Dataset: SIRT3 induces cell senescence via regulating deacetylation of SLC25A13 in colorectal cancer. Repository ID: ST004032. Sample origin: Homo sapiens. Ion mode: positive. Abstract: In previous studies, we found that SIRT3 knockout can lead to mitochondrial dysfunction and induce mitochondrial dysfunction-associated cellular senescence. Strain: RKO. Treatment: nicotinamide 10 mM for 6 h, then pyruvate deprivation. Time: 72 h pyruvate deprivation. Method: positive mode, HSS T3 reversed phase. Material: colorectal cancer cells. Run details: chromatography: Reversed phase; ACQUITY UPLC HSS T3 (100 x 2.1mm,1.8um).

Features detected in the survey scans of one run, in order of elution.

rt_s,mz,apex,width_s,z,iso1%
617,466.1983,1.1e6,6,-,-
617,406.3502,4.7e5,5,-,-
617,96.8409,3.3e5,7,-,-
617,118.0682,3.2e5,30,-,-
617,172.0960,3.1e5,30,-,-
617,751.5412,2.9e5,14,-,-
617,231.2443,2.7e5,4,-,-
617,307.0815,2.4e5,42,-,-
618,460.1901,3.1e5,12,-,-
619,186.2207,2.7e6,5,1,16
619,1048.8194,8.9e5,7,2,104
619,839.8573,7.0e5,9,-,-
619,839.0540,4.7e5,9,-,-
619,153.1266,4.4e5,10,-,-
619,427.3759,3.9e5,111,-,-
619,242.2465,3.6e5,4,-,-
620,839.4569,1.4e6,9,-,-
620,839.6571,1.4e6,6,-,-
620,316.2828,1.3e6,5,-,-
620,839.2564,1.1e6,5,-,-
620,1049.5702,6.5e5,7,-,-
620,110.5215,6.1e5,5,-,-
621,1049.0695,1.0e6,7,-,-
621,381.0301,7.7e5,4,-,-
621,840.0580,7.3e5,6,-,-
621,383.0271,6.7e5,4,-,-
621,297.1317,2.8e5,4,-,-
621,714.8048,2.8e5,11,-,-
622,357.0858,2.2e6,6,1,17
622,254.2464,1.9e6,8,1,19
622,380.1616,7.2e5,5,-,-
622,352.1305,5.5e5,5,-,-
622,302.2132,4.8e5,4,-,-
622,217.1423,3.1e5,4,-,-
622,373.0597,2.4e5,4,-,-
622,114.0369,1.1e6,6,-,-
622,288.2517,9.1e5,5,-,-
622,300.2879,3.1e5,7,-,-
622,461.1782,3.0e5,8,-,-
622,145.1216,2.6e5,42,-,-
623,529.3681,2.6e6,5,1,30
623,714.8889,4.3e5,6,-,-
623,112.9665,4.0e5,81,-,-
623,225.1303,2.6e5,53,-,-
624,198.1842,2.8e6,6,1,12
624,382.1520,2.2e6,5,-,-
624,289.2469,2.2e6,6,-,-
624,180.1737,1.9e6,5,1,14
624,245.1735,6.8e5,7,-,-
624,208.1686,6.3e5,6,-,-
624,181.1577,6.2e5,5,-,-
624,256.1317,4.7e5,5,-,-
624,209.1526,3.9e5,7,-,-
624,227.1629,3.6e5,6,-,-
624,659.6670,2.9e5,11,-,-
624,432.0235,2.7e5,23,-,-
624,143.1060,2.5e5,79,-,-
625,84.0446,4.2e6,23,-,-
625,163.1473,9.0e5,6,-,-
625,94.0451,6.3e5,98,-,-
625,500.1823,5.9e5,6,-,-
625,118.0496,4.9e5,82,-,-
625,714.7219,4.5e5,15,-,-
625,487.3717,4.5e5,4,-,-
625,125.0957,4.1e5,18,-,-
625,295.2251,3.1e5,7,-,-
625,124.1117,3.0e5,5,-,-
625,132.0762,2.4e5,30,-,-
625,659.8981,2.4e5,7,-,-
626,127.0385,2.9e6,96,-,-
626,114.0659,2.4e6,123,-,-
626,200.2363,1.7e6,6,-,-
626,418.3866,8.6e5,5,-,-
626,139.0172,3.0e5,13,-,-
626,149.0703,2.8e5,58,-,-
626,348.2726,2.6e5,5,-,-
627,414.3302,2.3e6,5,1,27
627,334.2935,3.4e5,4,-,-
627,438.2944,2.8e5,7,-,-
628,528.1772,2.0e6,14,-,-
628,462.3399,9.7e5,5,-,-
628,258.2777,9.6e5,5,-,-
628,180.1010,6.2e5,6,-,-
629,247.1543,3.5e5,11,-,-
629,122.5467,2.4e5,17,-,-
630,480.3422,8.3e5,61,-,-
630,332.3141,3.2e5,4,-,-
630,260.2359,2.9e5,4,-,-
631,250.1107,4.3e6,6,1,12
631,244.2622,2.2e6,6,1,20
631,257.1304,7.0e5,6,-,-
631,346.3296,5.9e5,5,-,-
632,687.2113,3.0e6,11,1,47
632,304.2829,2.5e6,5,1,14
632,276.2671,7.9e5,8,1,23
632,214.2518,7.6e5,5,-,-
632,169.0599,5.5e5,5,-,-
633,529.1805,6.0e5,15,-,-
633,169.1214,4.2e5,17,-,-
633,550.1589,3.9e5,13,-,-
633,219.1368,3.0e5,4,-,-
633,481.3456,2.8e5,33,-,-
633,779.7873,2.6e5,5,-,-
634,445.1832,3.3e6,4,1,27
634,462.2096,1.3e6,6,1,28
634,467.1651,7.0e5,5,-,-
634,353.1145,6.5e5,14,-,-
634,490.2406,5.2e5,9,-,-
634,216.0678,4.3e5,5,-,-
634,133.1006,3.4e5,17,-,-
635,112.5194,4.9e5,19,-,-
635,93.0699,2.9e5,23,-,-
636,246.1509,2.7e6,13,-,-
636,286.2724,1.9e6,7,1,19
636,110.5216,8.3e5,14,-,-
636,728.4685,5.0e5,5,-,-
636,151.1110,4.3e5,20,-,-
636,123.0399,2.4e5,40,-,-
637,431.2040,3.2e6,8,1,23
637,448.2304,2.9e6,14,1,26
637,476.2617,2.3e6,7,1,25
637,453.1858,1.0e6,6,-,-
637,194.1166,5.4e5,14,-,-
637,469.1599,3.1e5,17,-,-
637,544.3370,2.3e5,15,-,-
638,214.1790,9.5e5,7,-,-
638,434.3369,7.8e5,53,1,34
638,183.9877,5.0e5,6,-,-
638,195.9925,4.4e5,73,-,-
638,885.5428,2.5e5,43,-,-
639,119.0851,1.7e6,7,1,11
639,243.2051,6.1e5,5,-,-
639,268.2620,4.6e5,8,-,-
639,482.3582,3.1e5,96,-,-
639,110.0230,2.8e5,20,-,-
640,167.9928,4.8e5,5,-,-
641,462.2096,1.9e6,10,1,29
641,100.5099,4.3e5,83,-,-
642,445.1832,4.0e6,6,1,29
642,112.5193,6.4e5,6,-,-
642,772.9325,3.1e5,16,-,-
642,330.2620,2.7e5,6,-,-
642,283.2616,2.5e5,201,-,-
643,330.2043,6.2e5,10,2,34
643,732.5018,5.0e5,4,-,-
643,75.5752,4.2e5,4,-,-
643,413.1935,3.4e5,11,-,-
643,97.1012,2.8e5,54,-,-
644,346.3296,4.1e6,5,1,22
644,421.1079,9.0e5,9,1,23
644,110.5215,7.5e5,7,-,-
644,233.1094,6.2e5,5,-,-
645,343.2934,2.7e6,5,1,19
645,316.2829,5.0e5,9,-,-
645,443.1675,3.1e5,12,-,-
645,127.0749,2.5e5,34,-,-
646,476.2616,9.8e5,5,-,-
646,240.1945,4.9e5,5,-,-
646,240.2310,4.6e5,5,-,-
646,340.2286,3.1e5,4,-,-
646,295.2591,3.1e5,4,-,-
646,244.2258,2.4e5,4,-,-
647,284.9596,6.6e5,5,-,-
647,286.9565,6.1e5,5,-,-
647,207.0940,3.2e5,4,-,-
647,195.1370,2.7e5,23,-,-
648,429.1884,3.2e6,5,1,25
648,297.1316,1.1e6,6,-,-
648,338.2589,1.1e6,10,1,25
648,214.2518,7.0e5,5,-,-
648,285.2519,4.6e5,4,-,-
648,151.0746,4.0e5,11,-,-
649,223.9871,1.3e6,163,-,-
649,188.1061,5.1e5,7,-,-
649,264.2671,4.8e5,4,-,-
649,112.5193,5.7e5,8,-,-
650,195.0642,1.9e6,6,-,-
650,270.3140,9.3e5,5,-,-
650,237.1472,3.0e5,5,-,-
650,328.3191,2.8e5,6,-,-
651,255.1577,3.6e5,5,-,-
651,325.1669,2.5e5,5,-,-
652,272.2932,4.7e5,8,-,-
653,444.1836,7.0e5,15,-,-
653,288.2516,5.4e5,5,-,-
653,399.1261,5.3e5,13,-,-
653,372.1269,3.9e5,7,-,-
653,446.7331,3.3e5,23,-,-
654,284.2931,3.5e6,5,1,20
654,316.3192,2.8e6,8,1,24
654,447.1989,2.7e6,5,1,25
654,416.1526,1.6e6,25,1,24
654,470.2852,1.4e6,5,1,22
654,342.2982,8.9e5,5,-,-
654,133.0641,7.5e5,6,-,-
654,286.3086,6.2e5,4,-,-
654,469.1808,5.5e5,5,-,-
654,132.0762,2.6e5,7,-,-
655,112.5194,7.9e5,13,-,-
655,228.2674,7.0e5,7,-,-
655,139.1111,5.1e5,63,-,-
655,131.0527,3.9e5,87,-,-
655,599.4998,3.6e5,82,-,-
655,139.0747,2.6e5,82,-,-
656,372.3086,1.9e6,5,-,-
656,512.3321,1.9e6,5,1,23
656,412.3034,9.3e5,6,-,-
656,236.1398,5.9e5,5,-,-
656,440.2747,5.4e5,4,-,-
656,210.1841,3.4e5,6,-,-
656,493.3738,2.6e5,32,-,-
657,326.2129,1.9e6,5,-,-
657,482.3220,1.0e6,97,-,-
657,99.5122,1.0e6,71,-,-
657,422.2876,6.3e5,5,-,-
657,306.2772,5.9e5,4,-,-
657,271.1525,4.8e5,6,-,-
657,165.9821,4.6e5,77,-,-
657,643.2217,3.4e5,7,-,-
657,142.0969,2.8e5,49,-,-
657,79.0215,2.7e5,34,-,-
657,166.9899,2.4e5,26,-,-
658,186.0904,3.9e6,6,1,11
658,91.0543,2.2e6,5,-,-
658,332.3140,9.1e5,5,-,-
658,581.3052,8.4e5,65,1,32
658,212.2361,5.7e5,4,-,-
658,123.0801,4.3e5,61,-,-
658,313.2353,4.1e5,9,-,-
658,117.9592,3.3e5,70,-,-
658,627.5306,2.7e5,34,-,-
659,108.5174,4.0e5,65,-,-
660,345.0849,3.8e6,8,1,21
660,256.2983,2.2e6,6,1,16
660,178.9898,4.1e5,102,-,-
660,98.9612,3.0e5,71,-,-
660,97.5144,2.7e5,23,-,-
660,127.0749,2.5e5,12,-,-
661,352.3050,3.8e6,5,1,19
661,88.0217,1.8e6,5,-,-
661,435.1645,9.4e5,5,-,-
661,190.0488,8.2e5,5,-,-
661,437.1625,4.7e5,5,-,-
661,155.1534,4.5e5,7,-,-
661,314.3035,3.5e5,11,-,-
661,121.0280,3.5e5,4,-,-
661,165.1630,2.9e5,6,-,-
661,133.1006,2.7e5,23,-,-
661,169.0851,2.7e5,44,-,-
661,295.2252,2.6e5,30,-,-
661,239.1476,2.5e5,62,-,-
661,573.3001,2.4e5,27,-,-
661,335.1040,2.4e5,5,-,-
662,211.1681,2.1e6,7,1,14
662,95.0855,1.3e6,10,-,-
662,175.1473,1.3e6,7,-,-
662,398.3242,1.2e6,5,-,-
662,354.3346,1.1e6,7,-,-
662,83.0857,3.9e5,19,-,-
662,483.3252,3.4e5,52,-,-
662,468.3328,3.2e5,37,-,-
662,151.0607,3.1e5,35,-,-
662,272.2569,2.7e5,4,-,-
663,273.2520,2.5e6,7,1,18
663,193.1577,2.2e6,7,1,16
663,109.1010,1.3e6,14,-,-
663,229.1788,4.5e5,6,-,-
663,110.0230,3.3e5,29,-,-
663,183.1734,2.8e5,5,-,-
663,626.5188,2.5e5,65,-,-
664,121.0229,8.2e5,79,-,-
664,696.2569,5.1e5,7,-,-
664,496.2646,4.0e5,46,-,-
664,84.0575,3.8e5,23,-,-
664,701.2117,3.2e5,6,-,-
665,260.1664,1.1e6,14,-,-
665,358.2754,6.0e5,6,-,-
665,245.1733,3.3e5,8,-,-
665,150.0906,3.3e5,4,-,-
666,272.2204,2.0e6,5,-,-
666,382.2330,1.6e6,6,-,-
666,254.2100,1.2e6,5,-,-
666,625.5153,4.7e5,72,-,-
666,885.5429,2.5e5,33,-,-
666,125.0593,2.4e5,54,-,-
666,555.2896,2.4e5,37,-,-
667,374.3606,1.5e6,5,-,-
667,113.0165,1.3e6,75,-,-
667,279.0918,6.8e5,5,-,-
667,506.3579,6.4e5,53,1,41
667,123.1164,5.5e5,11,-,-
667,426.2955,3.8e5,4,-,-
667,341.3032,2.6e5,11,-,-
668,110.5216,1.2e6,24,-,-
668,424.2432,7.9e5,6,-,-
668,112.5195,7.5e5,27,-,-
668,288.1424,5.7e5,4,-,-
668,529.3539,4.9e5,8,1,53
668,366.2903,3.9e5,9,-,-
668,265.1807,7.4e5,7,2,42
668,130.5211,5.6e5,41,-,-
668,176.1255,3.2e5,21,-,-
668,470.2853,3.1e5,4,-,-
668,600.3190,2.9e5,63,-,-
669,346.3296,4.2e6,5,1,21
669,90.5070,1.8e6,75,-,-
669,281.2935,3.4e5,5,-,-
670,512.3321,4.6e5,7,-,-
670,344.3139,3.1e5,5,-,-
670,89.0084,3.1e5,40,-,-
670,383.3276,2.9e5,17,-,-
670,448.2022,2.7e5,5,-,-
670,101.0960,2.4e5,7,-,-
671,156.9899,3.6e6,93,1,6
671,429.1884,3.0e6,8,1,29
671,111.5217,2.0e6,78,-,-
671,446.2148,1.5e6,7,1,26
671,110.5215,1.1e6,7,-,-
671,474.2461,1.0e6,7,1,35
671,209.0119,7.3e5,57,-,-
671,506.3216,3.6e5,19,-,-
671,147.0797,3.3e5,10,-,-
671,155.9925,2.9e5,21,-,-
672,242.2828,1.9e6,6,1,16
672,273.0894,1.3e6,6,-,-
672,328.3191,1.1e6,5,-,-
672,400.3761,4.6e5,6,-,-
672,451.1702,3.6e5,7,-,-
672,133.5294,2.7e5,31,-,-
672,773.4341,2.5e5,15,-,-
673,386.3244,4.1e5,4,-,-
674,120.0252,2.0e6,78,-,-
674,284.2204,1.6e6,5,-,-
674,169.0851,2.6e5,10,-,-
675,312.3243,2.3e6,6,1,19
675,206.0657,1.5e6,5,-,-
675,372.3451,9.7e5,5,-,-
675,599.3156,9.1e5,63,-,-
675,490.2901,6.1e5,7,-,-
675,511.3006,4.6e5,68,-,-
675,84.5083,2.9e5,19,-,-
675,167.1423,2.7e5,4,-,-
676,141.9827,2.4e6,72,-,-
676,184.9846,1.5e6,71,-,-
676,272.1841,1.1e6,4,-,-
676,214.0885,1.0e6,5,-,-
676,186.9800,6.6e5,55,-,-
676,438.2955,6.2e5,24,-,-
676,279.2303,4.5e5,14,-,-
676,149.1318,2.9e5,9,-,-
676,621.2985,2.6e5,27,-,-
676,366.1376,2.5e5,42,-,-
677,339.2874,1.4e6,75,1,24
677,132.5307,1.4e6,56,-,-
677,447.1989,1.2e6,6,-,-
677,195.1370,1.0e6,5,-,-
677,436.3527,7.6e5,48,-,-
677,226.0108,5.0e5,46,-,-
677,121.1008,3.2e5,62,-,-
677,140.9950,2.4e5,7,-,-
678,131.5330,3.9e6,53,-,-
678,84.0446,3.7e6,58,-,-
678,110.5215,1.1e6,6,-,-
678,351.3210,7.7e5,5,-,-
678,111.5188,7.5e5,66,-,-
678,183.0090,6.7e5,56,-,-
678,171.0755,5.0e5,37,-,-
678,143.9802,4.9e5,54,-,-
678,354.3346,4.0e5,5,-,-
678,354.9301,3.6e5,58,-,-
678,198.0162,3.4e5,49,-,-
678,387.3600,3.3e5,46,-,-
678,504.3058,2.9e5,32,-,-
678,95.0604,2.8e5,25,-,-
678,160.9828,2.7e5,59,-,-
679,256.2984,6.2e5,12,-,-
679,653.2231,5.0e5,11,-,-
679,446.7332,2.6e5,15,-,-
680,526.3113,1.8e6,49,1,31
680,159.0797,1.3e6,6,-,-
680,240.1944,7.0e5,6,-,-
680,355.0612,6.3e5,5,-,-
680,215.2234,4.5e5,8,-,-
681,522.3531,3.0e6,85,1,36
681,426.3552,1.7e6,4,-,-
681,357.0166,6.9e5,5,-,-
681,359.0136,6.8e5,4,-,-
681,132.0346,5.3e5,47,-,-
681,284.3295,4.5e5,6,-,-
681,110.0230,3.8e5,8,-,-
681,84.5082,3.6e5,9,-,-
681,140.9906,3.2e5,62,-,-
681,627.5308,2.8e5,11,-,-
681,399.3235,2.8e5,4,-,-
681,181.9873,2.7e5,94,-,-
682,181.0135,1.6e6,59,-,-
682,429.4390,2.9e5,5,-,-
683,498.3165,1.0e6,6,-,-
683,497.3407,7.3e5,59,-,-
683,91.5047,7.2e5,55,-,-
